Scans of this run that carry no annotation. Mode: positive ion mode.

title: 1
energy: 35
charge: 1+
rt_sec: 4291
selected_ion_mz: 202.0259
mz_values: [145.9572, 173.9315]
intensity_values: [3, 100]

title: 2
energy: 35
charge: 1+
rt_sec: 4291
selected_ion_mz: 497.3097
mz_values: [161.1374, 173.0665, 185.1001, 197.0701, 199.1323, 213.1673, 243.2983, 261.2043, 279.1596, 281.1055, 285.3550, 289.2973, 309.3149, 317.3573, 327.3613, 333.2216, 335.3491, 351.3572, 363.3651, 369.3400, 387.3597, 389.2509, 405.3346, 419.5170, 425.3286, 443.4196, 461.4585, 479.3887]
intensity_values: [4, 6, 7, 6, 6, 4, 9, 20, 7, 12, 5, 4, 7, 10, 6, 8, 100, 10, 6, 15, 7, 14, 11, 5, 5, 39, 25, 50]

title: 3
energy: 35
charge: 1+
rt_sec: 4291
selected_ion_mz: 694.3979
mz_values: [234.1669, 328.7573, 331.2158, 350.3764, 353.1146, 357.1848, 389.4787, 392.4206, 465.3117, 471.4829, 478.7260, 497.4791, 498.7125, 511.2955, 551.6121, 563.1276, 578.1260, 586.4453, 596.6213, 597.4064, 636.5861, 658.6172, 659.6844, 660.5107, 663.5695, 673.0101, 677.0667, 677.8757]
intensity_values: [24, 17, 20, 20, 68, 16, 23, 13, 18, 31, 14, 64, 16, 19, 21, 28, 29, 21, 21, 22, 15, 17, 25, 25, 24, 34, 100, 16]

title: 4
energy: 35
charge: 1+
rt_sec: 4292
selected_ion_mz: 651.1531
mz_values: [271.0926, 433.2534, 475.2239, 519.2573, 565.1815]
intensity_values: [100, 3, 3, 63, 5]

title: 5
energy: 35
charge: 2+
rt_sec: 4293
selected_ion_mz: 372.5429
mz_values: [132.9341, 152.1111, 162.9514, 215.9572, 217.0104, 245.7192, 246.5033, 255.3146, 264.2840, 265.1527, 279.6386, 291.3448, 326.1425, 327.4154, 328.1461, 331.0120, 331.9718, 340.2585, 344.2408, 351.6107, 352.2878, 354.4245, 355.2834, 360.2670, 361.4898, 364.1079, 504.9611, 528.9843]
intensity_values: [9, 3, 3, 27, 9, 7, 9, 15, 5, 8, 4, 4, 5, 4, 7, 33, 4, 4, 4, 100, 11, 63, 17, 24, 4, 7, 3, 18]

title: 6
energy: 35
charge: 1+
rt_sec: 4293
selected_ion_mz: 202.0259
mz_values: [145.9794, 173.9355]
intensity_values: [4, 100]

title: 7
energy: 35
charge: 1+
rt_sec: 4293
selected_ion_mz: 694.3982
mz_values: [215.2510, 271.2404, 272.2485, 289.8163, 314.9970, 353.3097, 365.3322, 376.3376, 393.3969, 421.9047, 433.3507, 448.4655, 451.0209, 479.1927, 497.3987, 544.8170, 563.3676, 567.3894, 577.0657, 587.3842, 596.9359, 597.6999, 648.1213, 649.4622, 659.4738, 660.3258, 673.1037, 677.4736]
intensity_values: [10, 30, 23, 12, 14, 74, 11, 16, 11, 25, 11, 15, 14, 16, 34, 18, 11, 20, 13, 17, 17, 20, 11, 11, 48, 16, 12, 100]

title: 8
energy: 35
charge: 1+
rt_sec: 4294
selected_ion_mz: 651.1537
mz_values: [271.0630, 433.2159, 475.1688, 501.2937, 519.2014, 565.0681]
intensity_values: [100, 6, 3, 2, 69, 7]

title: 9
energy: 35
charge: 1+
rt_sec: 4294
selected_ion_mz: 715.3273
mz_values: [365.1865, 372.0376, 401.0413, 416.4532, 454.3269, 455.3951, 484.1150, 495.2732, 553.5295, 596.8740, 599.1491, 606.2913, 615.4524, 617.4886, 624.4668, 626.5567, 640.4496, 642.3667, 655.7602, 663.9534, 667.3195, 673.7375, 676.3884, 681.3312, 683.8127, 696.2355, 697.5751]
intensity_values: [12, 17, 37, 40, 25, 10, 21, 26, 58, 20, 21, 21, 13, 21, 15, 22, 23, 13, 25, 21, 19, 23, 45, 23, 23, 31, 100]

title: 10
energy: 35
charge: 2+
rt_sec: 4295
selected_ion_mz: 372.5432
mz_values: [150.0383, 187.9356, 191.1924, 216.0772, 217.3315, 244.9601, 255.4961, 265.2343, 273.7509, 289.7515, 300.2361, 313.0779, 323.5794, 326.4991, 327.2739, 328.0471, 330.8905, 331.8632, 333.1656, 341.0322, 351.6758, 354.3472, 355.2928, 359.9945, 361.1947, 364.0506, 527.2854, 530.0317]
intensity_values: [3, 2, 3, 8, 4, 3, 8, 18, 4, 3, 3, 2, 2, 5, 11, 3, 42, 4, 4, 8, 100, 42, 21, 10, 8, 5, 3, 3]

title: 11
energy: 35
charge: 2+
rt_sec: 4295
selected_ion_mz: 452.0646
mz_values: [344.1384, 352.6241, 353.8171, 354.9183]
intensity_values: [100, 29, 4, 3]

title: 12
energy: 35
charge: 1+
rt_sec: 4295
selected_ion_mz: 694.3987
mz_values: [216.9803, 315.1715, 343.1166, 354.3658, 383.0379, 424.5070, 463.1725, 467.4747, 482.2793, 497.0684, 515.1640, 523.2022, 533.2120, 537.3450, 550.4276, 556.2742, 562.9936, 571.4637, 584.9247, 586.8275, 614.3223, 618.9977, 644.0345, 663.7963, 673.6575, 676.6919, 677.5169, 678.4872]
intensity_values: [31, 33, 43, 31, 35, 41, 26, 24, 24, 29, 28, 33, 48, 37, 46, 24, 79, 22, 35, 29, 28, 37, 62, 26, 28, 41, 100, 33]

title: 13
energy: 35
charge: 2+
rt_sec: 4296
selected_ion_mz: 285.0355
mz_values: [264.5514, 266.3973, 267.2663, 272.0553, 272.8917]
intensity_values: [100, 3, 9, 2, 22]

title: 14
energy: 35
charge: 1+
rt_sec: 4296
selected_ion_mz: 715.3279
mz_values: [333.2081, 381.1681, 396.8292, 419.2010, 454.1584, 455.3710, 506.5749, 521.6276, 552.2607, 553.7861, 562.2851, 564.3106, 577.4278, 585.6494, 594.2916, 628.5184, 649.4136, 653.5571, 661.6815, 669.5147, 670.7472, 673.9548, 676.3375, 678.6987, 697.5989, 698.5157, 705.4023]
intensity_values: [22, 37, 18, 24, 22, 60, 25, 22, 22, 22, 46, 35, 31, 27, 59, 31, 18, 57, 62, 100, 35, 23, 16, 56, 22, 20, 33]

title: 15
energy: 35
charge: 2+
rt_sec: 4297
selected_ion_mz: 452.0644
mz_values: [344.1320, 352.5877, 353.6531, 354.7052, 355.7675]
intensity_values: [100, 23, 6, 3, 2]

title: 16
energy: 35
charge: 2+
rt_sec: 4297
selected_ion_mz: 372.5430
mz_values: [264.4993, 352.1893, 354.3869, 355.4273]
intensity_values: [2, 100, 4, 3]

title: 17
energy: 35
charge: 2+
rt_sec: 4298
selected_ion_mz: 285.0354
mz_values: [264.5366, 266.1942, 267.2244, 272.5390, 273.2015]
intensity_values: [100, 3, 11, 9, 10]

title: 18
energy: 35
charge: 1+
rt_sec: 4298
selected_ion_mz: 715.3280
mz_values: [230.2825, 293.1152, 311.2134, 423.3577, 447.1571, 455.4648, 483.4562, 496.2988, 500.4399, 518.6180, 549.2821, 551.2144, 560.7090, 567.5798, 576.9537, 606.5782, 610.5659, 614.9856, 642.8567, 652.2750, 665.6452, 668.9661, 673.6302, 696.5863, 697.3576, 707.0074]
intensity_values: [14, 23, 58, 48, 21, 31, 18, 20, 40, 25, 29, 27, 31, 34, 18, 62, 25, 29, 29, 33, 100, 36, 25, 86, 77, 38]

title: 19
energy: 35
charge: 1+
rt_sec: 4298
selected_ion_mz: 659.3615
mz_values: [291.2146, 300.2155, 304.3381, 327.1309, 330.2700, 335.3083, 352.1973, 364.3316, 370.3096, 378.4245, 388.3556, 390.4629, 443.3488, 444.3999, 461.3507, 462.3648, 479.4543, 480.3449, 497.5651, 551.4138, 552.1499, 610.1417, 614.0388, 619.2307, 628.5195, 641.4233, 642.5770, 651.0847]
intensity_values: [9, 10, 22, 13, 9, 53, 17, 10, 17, 10, 13, 9, 68, 100, 60, 48, 24, 56, 23, 10, 22, 11, 13, 39, 19, 25, 35, 17]

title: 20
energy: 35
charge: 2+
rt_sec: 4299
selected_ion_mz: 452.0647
mz_values: [344.1608, 352.6263, 353.6029, 364.3971]
intensity_values: [100, 23, 4, 2]

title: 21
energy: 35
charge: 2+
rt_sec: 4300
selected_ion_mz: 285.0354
mz_values: [264.4912, 267.2111, 272.4447, 273.0887]
intensity_values: [100, 8, 9, 15]

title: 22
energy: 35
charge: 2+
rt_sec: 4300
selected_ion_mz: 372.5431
mz_values: [265.2380, 352.1061, 354.4237, 355.3140, 364.1405]
intensity_values: [3, 100, 4, 8, 3]

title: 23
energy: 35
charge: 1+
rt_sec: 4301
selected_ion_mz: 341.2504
mz_values: [120.9967, 135.0647, 161.0731, 217.1931, 247.2195, 305.2819, 323.2471]
intensity_values: [3, 3, 2, 2, 6, 2, 100]

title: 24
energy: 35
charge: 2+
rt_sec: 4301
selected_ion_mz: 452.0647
mz_values: [344.2298, 352.5800, 353.3183, 354.2745, 355.3152]
intensity_values: [100, 21, 7, 2, 3]

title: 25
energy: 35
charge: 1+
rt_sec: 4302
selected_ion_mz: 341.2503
mz_values: [121.0187, 135.0002, 217.1588, 245.2561, 247.2730, 323.3082]
intensity_values: [3, 3, 3, 2, 4, 100]

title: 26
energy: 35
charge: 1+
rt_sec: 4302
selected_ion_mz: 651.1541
mz_values: [271.0810, 272.1257, 433.0472, 434.2538, 475.0407, 476.1406, 501.4759, 519.1396, 520.2177, 565.1588, 566.1857, 633.4013]
intensity_values: [100, 37, 4, 3, 2, 2, 2, 61, 42, 6, 3, 2]

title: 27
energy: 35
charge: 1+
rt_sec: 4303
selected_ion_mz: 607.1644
mz_values: [271.0836, 403.2338, 475.2272, 588.4700, 589.3111]
intensity_values: [100, 3, 70, 4, 3]

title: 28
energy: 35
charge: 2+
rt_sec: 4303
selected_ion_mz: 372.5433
mz_values: [265.0496, 326.2344, 327.2610, 336.5914, 352.1483, 354.3667, 355.3120, 358.2398, 360.7622, 363.3031]
intensity_values: [2, 2, 2, 3, 100, 9, 11, 2, 3, 2]

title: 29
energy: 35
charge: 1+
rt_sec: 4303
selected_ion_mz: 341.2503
mz_values: [236.0465, 307.2270, 325.3640]
intensity_values: [10, 2, 100]

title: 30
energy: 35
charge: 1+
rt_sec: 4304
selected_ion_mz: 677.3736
mz_values: [271.0572, 303.1192, 438.2184, 477.2332, 482.6710, 507.4952, 529.1989, 551.3723, 556.6356, 569.0173, 589.3820, 605.4271, 627.5532, 646.1081, 656.6255, 658.5827, 659.4311, 664.1149]
intensity_values: [20, 18, 25, 17, 31, 35, 45, 22, 28, 34, 30, 44, 13, 43, 37, 86, 100, 24]

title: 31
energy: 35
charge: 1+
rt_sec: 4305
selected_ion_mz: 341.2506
mz_values: [108.9229, 135.0142, 231.1614, 247.2979, 305.0690, 323.2662]
intensity_values: [2, 3, 2, 5, 4, 100]

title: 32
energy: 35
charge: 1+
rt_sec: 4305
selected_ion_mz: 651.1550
mz_values: [271.1313, 272.1549, 432.9916, 519.1456, 520.2338, 565.1940, 566.2380]
intensity_values: [100, 44, 3, 56, 47, 6, 8]

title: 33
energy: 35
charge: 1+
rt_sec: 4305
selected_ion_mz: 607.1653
mz_values: [271.1696, 403.2565, 475.1512, 588.6785, 589.5581]
intensity_values: [100, 3, 70, 3, 2]

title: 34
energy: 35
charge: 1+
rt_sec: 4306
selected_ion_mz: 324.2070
mz_values: [212.1149, 268.1540]
intensity_values: [4, 100]

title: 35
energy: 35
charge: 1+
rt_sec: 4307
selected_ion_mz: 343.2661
mz_values: [236.0297, 315.3643, 325.2050]
intensity_values: [3, 2, 100]

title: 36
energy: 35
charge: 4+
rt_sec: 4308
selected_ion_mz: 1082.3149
mz_values: [414.2984, 415.2285, 515.5541, 786.4178, 837.0713, 850.6913, 851.3026, 916.6012, 917.6348, 1040.8788, 1055.0291, 1117.6010, 1140.7659, 1218.3745, 1220.2559, 1246.9194, 1247.8025, 1249.7006, 1271.1494, 1271.9307, 1304.5575, 1305.2760, 1306.3850, 1313.5090, 1333.8828, 1377.6356, 1721.2416, 1832.9545]
intensity_values: [13, 12, 11, 19, 19, 24, 10, 38, 62, 17, 13, 11, 9, 12, 10, 96, 100, 10, 55, 23, 55, 18, 11, 18, 16, 9, 13, 12]

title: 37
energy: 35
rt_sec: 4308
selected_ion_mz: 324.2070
mz_values: [212.1421, 268.0917]
intensity_values: [3, 100]

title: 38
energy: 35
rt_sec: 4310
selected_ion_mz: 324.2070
mz_values: [212.1221, 268.1679]
intensity_values: [4, 100]

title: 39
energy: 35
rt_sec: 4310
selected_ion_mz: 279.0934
mz_values: [200.9863, 219.2104, 223.1257, 235.2095, 261.0049]
intensity_values: [100, 36, 7, 2, 3]

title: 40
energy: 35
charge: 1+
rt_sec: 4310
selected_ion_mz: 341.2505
mz_values: [325.2880]
intensity_values: [100]

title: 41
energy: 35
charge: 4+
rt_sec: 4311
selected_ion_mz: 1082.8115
mz_values: [587.5789, 784.7382, 786.2581, 843.3170, 851.0436, 852.1639, 903.1978, 903.8624, 917.0583, 1034.6512, 1040.6477, 1116.6555, 1238.5289, 1247.0383, 1247.8601, 1271.5607, 1298.3173, 1304.0609, 1304.7419, 1306.7698, 1334.0000, 1334.6001, 1355.2572, 1389.5868, 1625.9995, 1674.7877, 1703.2465, 1836.9799]
intensity_values: [13, 15, 20, 6, 15, 23, 14, 10, 84, 7, 6, 6, 18, 94, 68, 36, 11, 13, 100, 6, 12, 9, 9, 6, 8, 7, 7, 6]

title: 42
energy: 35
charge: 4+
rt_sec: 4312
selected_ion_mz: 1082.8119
mz_values: [415.3987, 659.5295, 786.6102, 842.2051, 852.2549, 859.3138, 908.5811, 917.4340, 918.2322, 952.8469, 1016.3163, 1042.9930, 1046.4191, 1204.7742, 1238.5670, 1241.4841, 1246.8442, 1247.6610, 1248.5679, 1271.5542, 1304.2380, 1304.9666, 1313.4199, 1333.7223, 1377.5238, 1401.5217, 1458.7030, 1462.8319]
intensity_values: [15, 7, 10, 14, 9, 10, 8, 100, 16, 8, 12, 8, 11, 9, 23, 16, 63, 63, 9, 50, 34, 67, 8, 24, 20, 9, 17, 9]

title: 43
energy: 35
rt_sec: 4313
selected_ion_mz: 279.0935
mz_values: [201.0027, 202.0849, 219.2251, 223.1089, 235.0799, 261.3130]
intensity_values: [100, 2, 36, 5, 2, 2]

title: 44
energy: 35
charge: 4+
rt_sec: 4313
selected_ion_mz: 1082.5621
mz_values: [496.9201, 515.5689, 770.6709, 790.3877, 851.5511, 852.4572, 909.1442, 917.2461, 924.2109, 963.7812, 1016.8187, 1045.4062, 1147.5706, 1161.6335, 1238.3098, 1246.8555, 1247.7261, 1255.0631, 1261.1276, 1271.2081, 1303.9557, 1304.5913, 1313.1093, 1334.1841, 1417.1134, 1478.4716, 1516.9486, 1589.6034]
intensity_values: [9, 11, 10, 8, 25, 40, 10, 100, 10, 10, 14, 9, 8, 20, 11, 50, 45, 12, 17, 37, 52, 13, 16, 27, 11, 18, 9, 10]

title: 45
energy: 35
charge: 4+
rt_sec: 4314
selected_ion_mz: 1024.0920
mz_values: [695.5782, 807.6443, 876.2349, 906.6881, 996.7960, 1113.1968, 1132.5743, 1141.6610, 1204.5347, 1304.1604]
intensity_values: [38, 54, 42, 46, 42, 46, 100, 91, 34, 50]

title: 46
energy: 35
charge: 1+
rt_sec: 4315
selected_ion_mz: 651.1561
mz_values: [271.1722, 433.2035, 475.2824, 519.1508, 565.1822]
intensity_values: [100, 6, 4, 66, 8]

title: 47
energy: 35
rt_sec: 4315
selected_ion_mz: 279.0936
mz_values: [201.0547, 219.2163, 223.0597, 235.0999, 261.1312]
intensity_values: [100, 29, 5, 3, 4]

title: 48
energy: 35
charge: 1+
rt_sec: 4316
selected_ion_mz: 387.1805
mz_values: [119.0011, 126.9650, 144.9063, 201.1000, 206.1472, 221.1386, 223.2479, 224.9445, 233.1406, 245.1142, 263.0652, 265.2040, 275.2393, 279.1626, 279.9748, 281.1173, 301.1899, 327.1937, 340.3760, 341.1036, 345.4294, 351.3589, 358.3447, 368.2310, 369.1642, 369.9733, 373.6599, 378.2163]
intensity_values: [35, 40, 14, 61, 3, 9, 14, 3, 20, 8, 47, 39, 5, 4, 3, 100, 3, 15, 9, 4, 3, 6, 4, 36, 57, 5, 4, 3]

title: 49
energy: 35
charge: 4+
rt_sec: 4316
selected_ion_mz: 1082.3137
mz_values: [415.3664, 786.7914, 794.7599, 851.5087, 852.1879, 853.0448, 916.8107, 917.6854, 1238.1040, 1246.8756, 1247.6185, 1248.5181, 1249.2410, 1260.8907, 1272.1013, 1281.3773, 1305.0148, 1305.8970, 1313.9740, 1328.7865, 1333.8036, 1341.9972, 1445.1122, 1517.8865, 1551.8196, 1600.7516, 1834.1458, 1979.8627]
intensity_values: [19, 7, 7, 17, 28, 13, 31, 90, 10, 41, 100, 26, 7, 6, 12, 7, 94, 9, 26, 8, 8, 6, 6, 6, 8, 7, 10, 6]

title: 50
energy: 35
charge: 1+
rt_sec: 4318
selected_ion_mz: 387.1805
mz_values: [119.0051, 126.9747, 135.0638, 137.0294, 144.9499, 201.0856, 223.1882, 233.0706, 245.1515, 263.1176, 265.1380, 266.1947, 267.2219, 281.1433, 283.1179, 324.3997, 327.3102, 355.1510, 368.6594, 369.3620]
intensity_values: [22, 49, 2, 9, 18, 62, 7, 10, 7, 52, 34, 2, 3, 100, 3, 3, 6, 9, 18, 28]

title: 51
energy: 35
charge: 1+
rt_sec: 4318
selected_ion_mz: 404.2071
mz_values: [337.0883, 341.2989, 355.3452, 358.1487, 376.2266, 385.3769, 387.0338]
intensity_values: [3, 8, 7, 2, 7, 3, 100]

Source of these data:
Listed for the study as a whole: Petroselinum crispum, blank sample
MS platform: LTQ-FT (Thermo Fisher Scientific)
Sample: treatment: cultivation shelf grown, 34S labeled; cultivar: Paramount; tissue: shoot
Study: LC-MS analysis of parsley
